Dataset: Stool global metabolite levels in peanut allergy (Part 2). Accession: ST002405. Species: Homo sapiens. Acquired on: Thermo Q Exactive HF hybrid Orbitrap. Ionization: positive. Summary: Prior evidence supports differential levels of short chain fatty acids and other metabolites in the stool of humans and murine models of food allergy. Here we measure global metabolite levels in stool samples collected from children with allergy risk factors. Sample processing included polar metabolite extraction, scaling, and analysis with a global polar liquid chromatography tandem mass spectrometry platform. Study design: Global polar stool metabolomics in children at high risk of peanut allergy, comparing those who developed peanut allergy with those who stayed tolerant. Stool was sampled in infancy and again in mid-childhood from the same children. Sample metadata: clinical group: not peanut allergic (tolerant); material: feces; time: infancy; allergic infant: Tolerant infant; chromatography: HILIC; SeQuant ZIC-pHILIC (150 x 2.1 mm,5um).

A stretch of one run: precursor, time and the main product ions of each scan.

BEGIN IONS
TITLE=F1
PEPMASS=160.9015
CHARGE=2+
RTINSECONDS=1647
51.6468 12
70.6210 14
72.0817 14
73.5152 16
73.5223 13
73.5264 14
73.5508 19
73.5864 15
73.6020 18
73.6151 22
73.6415 18
73.6918 14
76.7121 14
76.7258 16
77.9340 17
80.0454 22
80.1588 18
83.7601 19
86.3562 13
87.5810 14
91.6420 13
96.2144 22
105.9417 16
130.8828 14
132.0990 20
144.0813 15
147.6159 13
154.0806 23
159.0515 14
160.9015 999
167.1886 14
END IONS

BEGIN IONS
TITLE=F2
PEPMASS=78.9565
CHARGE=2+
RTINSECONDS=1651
56.9984 75
58.9348 98
62.0868 89
63.9985 108
65.2551 85
65.4468 119
67.9572 100
68.1494 95
70.6935 100
70.8153 99
73.6870 92
73.7087 103
73.7956 95
73.8372 96
78.9564 999
88.5817 93
96.2231 109
END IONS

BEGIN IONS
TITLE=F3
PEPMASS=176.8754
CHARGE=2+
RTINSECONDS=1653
70.9686 5
73.9478 5
73.9585 6
73.9729 5
74.0177 6
77.1372 6
77.1519 6
77.2002 6
80.5122 6
80.5298 6
80.5461 6
80.5515 5
80.5974 5
96.2186 7
96.6150 5
107.8735 6
118.7611 6
132.6321 5
149.0235 18
154.6809 6
176.8755 999
182.7755 5
END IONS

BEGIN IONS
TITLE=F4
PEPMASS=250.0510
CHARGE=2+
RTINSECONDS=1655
58.9346 23
59.8125 18
59.9960 19
67.1548 17
68.1453 26
70.9683 31
71.0809 24
74.0469 28
74.1271 25
74.1483 22
74.1804 24
77.1095 30
77.1147 21
77.9418 25
80.5881 27
80.7000 32
80.7426 29
84.2546 24
86.3604 33
88.2665 22
96.5800 27
110.5027 22
118.0190 22
154.7277 22
160.9672 393
182.4102 20
184.4778 21
219.2797 25
250.0510 999
END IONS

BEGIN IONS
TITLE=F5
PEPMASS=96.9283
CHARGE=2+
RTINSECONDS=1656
62.9412 64
65.5109 47
66.0771 45
68.0534 50
68.0797 68
68.0984 60
68.1206 73
68.1604 73
70.8151 58
70.9317 74
73.8444 65
73.8637 46
73.8690 62
73.9154 65
73.9198 54
73.9997 51
74.0409 52
77.0475 77
77.0967 82
80.4826 77
80.4875 67
80.5011 67
80.5268 75
84.1021 64
87.9169 57
87.9651 72
96.9283 999
107.8709 91
END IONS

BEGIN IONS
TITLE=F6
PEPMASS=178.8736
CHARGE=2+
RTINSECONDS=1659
54.1223 11
63.4647 10
67.6620 10
70.5410 11
70.6878 12
73.4431 11
76.5725 15
76.6613 13
76.6764 12
79.9600 12
79.9691 12
79.9947 13
80.0455 12
80.0531 13
83.5013 11
83.5215 11
83.5877 16
83.5932 12
83.6316 12
87.3722 12
87.4745 17
87.4927 11
96.0311 11
100.6227 13
100.7483 10
107.8676 14
111.8033 11
118.4150 12
121.7741 17
132.9532 14
155.9208 13
176.0730 10
178.8736 999
END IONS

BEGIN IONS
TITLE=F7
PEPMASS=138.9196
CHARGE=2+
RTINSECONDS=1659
53.9265 237
54.1217 296
56.9657 621
58.9308 320
61.7739 253
64.2874 262
64.4109 257
65.2828 264
70.7082 351
70.7483 259
70.7565 294
70.8845 251
73.6343 320
73.6548 256
73.6835 286
73.7035 287
73.7306 366
74.0077 240
77.9337 362
80.2796 394
83.8348 280
83.8917 320
83.8966 328
86.3543 328
87.7120 284
87.7476 353
94.9303 999
96.2166 393
101.0628 321
106.1858 311
111.5589 320
154.2234 380
END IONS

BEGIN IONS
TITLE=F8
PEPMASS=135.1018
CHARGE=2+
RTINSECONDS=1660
51.3661 169
58.9330 152
59.0499 999
68.2188 165
70.6898 192
71.1132 171
73.0659 992
74.0228 153
74.0497 189
74.0568 221
74.1088 180
77.1562 165
77.2020 165
77.2066 174
77.2354 241
77.2430 249
77.2979 168
77.7695 151
77.9388 191
80.6000 153
80.6314 234
80.6381 180
80.6976 181
84.1598 157
84.2553 175
86.3571 211
88.1292 188
88.1397 180
90.1829 159
96.7265 204
107.8744 277
112.1998 169
121.7773 182
139.2541 150
154.8250 166
154.8407 269
END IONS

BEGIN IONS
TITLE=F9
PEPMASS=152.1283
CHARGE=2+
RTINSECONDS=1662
59.0501 999
73.0656 118
89.0607 26
117.0914 157
135.1019 96
END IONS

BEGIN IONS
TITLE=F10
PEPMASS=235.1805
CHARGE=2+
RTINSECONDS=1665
58.0661 52
86.0971 999
235.1808 470
END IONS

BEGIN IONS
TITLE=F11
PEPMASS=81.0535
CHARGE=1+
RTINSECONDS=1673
54.0429 15
70.9966 5
81.0536 999
END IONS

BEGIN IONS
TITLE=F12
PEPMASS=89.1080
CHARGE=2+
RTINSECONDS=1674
72.0816 999
END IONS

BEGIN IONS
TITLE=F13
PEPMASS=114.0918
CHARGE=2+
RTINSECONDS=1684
62.7013 8
68.0506 9
69.0707 56
73.2280 8
73.2871 10
73.3047 10
75.7060 8
76.4372 10
76.4418 9
79.0550 60
79.7198 11
79.7600 9
79.8002 10
79.8153 9
79.8368 12
83.3842 10
87.2452 8
91.5848 10
96.0814 41
96.2211 12
97.0649 13
107.8737 9
114.0917 999
121.7785 11
END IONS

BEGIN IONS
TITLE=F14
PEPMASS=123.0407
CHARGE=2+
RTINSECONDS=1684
58.9304 79
67.7666 85
67.9169 78
70.5806 80
70.6912 134
73.5489 73
73.6088 58
73.6724 63
73.6846 79
73.6945 63
73.7004 71
76.6893 90
76.7794 85
77.9382 129
80.0500 143
80.0565 89
80.0839 79
80.2252 92
82.0148 174
88.4473 90
100.0249 999
107.8700 75
118.0359 160
130.8652 69
END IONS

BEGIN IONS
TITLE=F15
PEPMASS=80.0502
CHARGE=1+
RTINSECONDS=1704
53.0395 18
80.0502 999
END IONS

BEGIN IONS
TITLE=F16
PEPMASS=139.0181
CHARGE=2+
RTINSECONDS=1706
54.1204 146
56.9656 999
58.9295 153
60.5381 130
65.3712 130
68.0116 155
68.0155 210
68.0615 134
70.7722 155
70.8195 153
70.9237 146
73.7502 172
73.7954 199
73.8004 234
73.8047 156
73.8190 178
76.9682 197
76.9734 203
76.9933 177
77.0008 133
77.0287 170
77.0347 163
77.9319 165
80.2988 153
80.3495 180
80.3559 169
80.3610 186
80.4148 173
83.9715 190
87.8256 202
87.8312 167
96.2133 242
106.2658 141
107.8668 192
111.7907 138
154.6009 142
END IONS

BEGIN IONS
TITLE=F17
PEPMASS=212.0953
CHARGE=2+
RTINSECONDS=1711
58.0660 47
59.0501 12
72.0815 42
88.0766 14
90.0919 28
123.0113 31
168.0689 11
212.0953 999
END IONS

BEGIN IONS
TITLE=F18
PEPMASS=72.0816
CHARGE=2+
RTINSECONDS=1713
55.0552 7
72.0816 999
END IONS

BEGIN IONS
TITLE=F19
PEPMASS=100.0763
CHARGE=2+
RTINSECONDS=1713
52.7970 7
53.3860 6
55.0551 14
55.1876 7
56.0504 118
64.4114 7
65.1634 7
69.9772 7
70.0111 7
72.0816 8
72.9808 8
76.0091 7
76.0273 8
76.0854 8
79.3679 9
79.4438 8
79.4675 9
80.1005 7
82.0658 37
82.9339 8
83.0863 13
83.0978 7
86.3572 9
86.7457 9
95.1955 8
96.2200 8
100.0762 999
110.4013 8
116.2860 6
END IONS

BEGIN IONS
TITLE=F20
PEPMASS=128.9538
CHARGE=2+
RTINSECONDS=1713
58.9319 26
62.9825 223
67.7031 26
70.4959 30
70.5586 29
70.5628 28
73.3938 25
73.4188 31
73.4286 26
73.4500 27
73.4600 25
73.4652 27
73.5081 27
73.5312 28
73.5541 23
76.5497 30
76.6199 31
76.6273 35
76.6962 26
77.7966 24
79.9136 33
79.9717 32
79.9887 24
79.9960 28
80.0956 26
83.6380 24
83.6715 24
87.4100 24
87.4854 31
87.4908 24
95.9273 27
96.2195 32
100.0475 35
107.8706 33
128.9537 999
131.8846 31
END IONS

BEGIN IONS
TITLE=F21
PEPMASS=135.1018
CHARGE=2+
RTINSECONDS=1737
58.9412 140
59.0501 999
70.6112 128
70.7052 150
73.0656 921
73.5375 129
73.5588 154
73.5748 117
73.5821 195
73.5865 157
76.6969 135
76.7194 127
76.7251 150
76.7438 176
76.7727 157
76.7781 127
77.9496 184
80.0590 136
80.0692 160
80.0884 169
80.1196 199
83.6897 138
85.3702 148
86.3722 168
87.2233 138
87.5336 199
87.5701 158
87.6235 111
91.7255 174
96.0681 132
96.1419 120
100.8075 174
107.8887 143
132.4422 190
154.4653 149
END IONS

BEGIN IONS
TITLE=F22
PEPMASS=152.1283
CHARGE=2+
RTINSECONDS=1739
59.0501 999
73.0656 108
73.8114 20
76.9832 22
80.3390 20
87.8068 22
89.0604 23
117.0915 137
135.1016 131
END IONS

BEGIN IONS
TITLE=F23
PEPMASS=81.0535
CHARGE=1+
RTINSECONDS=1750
54.0428 17
81.0535 999
END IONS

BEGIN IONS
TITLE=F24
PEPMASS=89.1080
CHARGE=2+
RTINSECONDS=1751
72.0816 999
END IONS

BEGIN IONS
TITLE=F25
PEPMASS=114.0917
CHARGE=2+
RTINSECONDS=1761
54.2693 7
59.3209 7
62.9012 8
68.0499 10
69.0707 60
70.7946 12
70.7984 13
70.8205 10
70.9300 9
73.7757 11
73.7935 11
73.7991 11
73.8318 7
73.8425 11
73.8940 14
73.9148 9
76.9694 10
79.0550 56
80.3474 9
80.3538 9
83.9600 10
84.0132 9
86.3584 9
91.9233 10
91.9484 9
96.0817 66
96.2187 13
107.8699 10
114.0918 999
132.5371 11
END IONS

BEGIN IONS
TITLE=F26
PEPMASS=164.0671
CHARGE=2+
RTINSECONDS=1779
70.8343 22
70.8556 20
73.8122 25
73.8352 21
73.8495 23
73.9358 22
73.9624 22
77.0542 29
77.0974 24
77.1428 22
80.5377 26
82.0145 229
87.8370 24
100.0250 999
107.8694 25
111.9323 27
118.0354 428
121.7729 28
123.0406 85
132.5539 25
141.0510 71
154.5653 29
159.0591 22
164.0695 22
END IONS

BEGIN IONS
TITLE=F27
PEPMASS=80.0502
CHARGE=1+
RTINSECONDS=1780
53.0395 17
80.0503 999
END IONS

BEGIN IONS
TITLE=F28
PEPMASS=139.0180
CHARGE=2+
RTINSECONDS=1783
50.7738 124
56.9657 999
58.9331 115
60.6901 123
63.5717 122
64.9388 130
68.0328 151
68.0616 168
73.7239 182
73.7459 136
73.7622 159
73.8196 199
73.8629 153
73.9057 181
73.9316 164
73.9361 176
74.0069 155
77.0884 155
77.1424 170
77.9401 143
80.3382 160
80.4749 142
80.4816 141
84.0545 151
84.1578 148
96.2254 164
107.8769 181
111.9076 137
121.7810 128
125.1079 156
147.2085 135
154.6113 208
154.6284 157
END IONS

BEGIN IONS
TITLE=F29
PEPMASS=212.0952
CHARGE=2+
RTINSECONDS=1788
58.0660 53
59.0500 7
72.0815 42
88.0762 13
90.0919 31
123.0111 26
168.0691 9
212.0952 999
END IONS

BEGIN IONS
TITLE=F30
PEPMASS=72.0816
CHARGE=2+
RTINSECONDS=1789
72.0816 999
END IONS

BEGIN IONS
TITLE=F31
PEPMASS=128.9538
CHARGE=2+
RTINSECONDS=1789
61.9747 18
62.9825 206
64.4672 15
67.0744 19
70.0218 16
72.7546 16
72.7653 16
72.9067 16
72.9110 18
75.9901 22
77.9443 25
79.4086 19
79.4308 22
82.8085 17
82.9030 20
86.8195 21
95.0860 19
107.8826 25
121.7871 21
128.9536 999
END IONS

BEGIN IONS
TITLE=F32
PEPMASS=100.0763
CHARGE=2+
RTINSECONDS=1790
55.0552 31
56.0504 122
64.9517 7
67.5752 7
67.5961 9
67.6857 7
69.6132 7
70.5049 13
72.0816 10
73.3128 7
73.3365 7
73.3861 8
73.4373 9
73.4758 11
73.4972 7
76.4710 9
76.6103 9
79.8575 10
79.9309 9
79.9670 7
79.9800 7
82.0658 38
83.0863 12
83.3703 9
83.4946 8
83.5764 7
86.3638 10
87.2459 9
87.4002 8
87.4154 7
91.5322 8
95.9464 8
96.2274 10
100.0762 999
107.8820 8
115.4704 7
END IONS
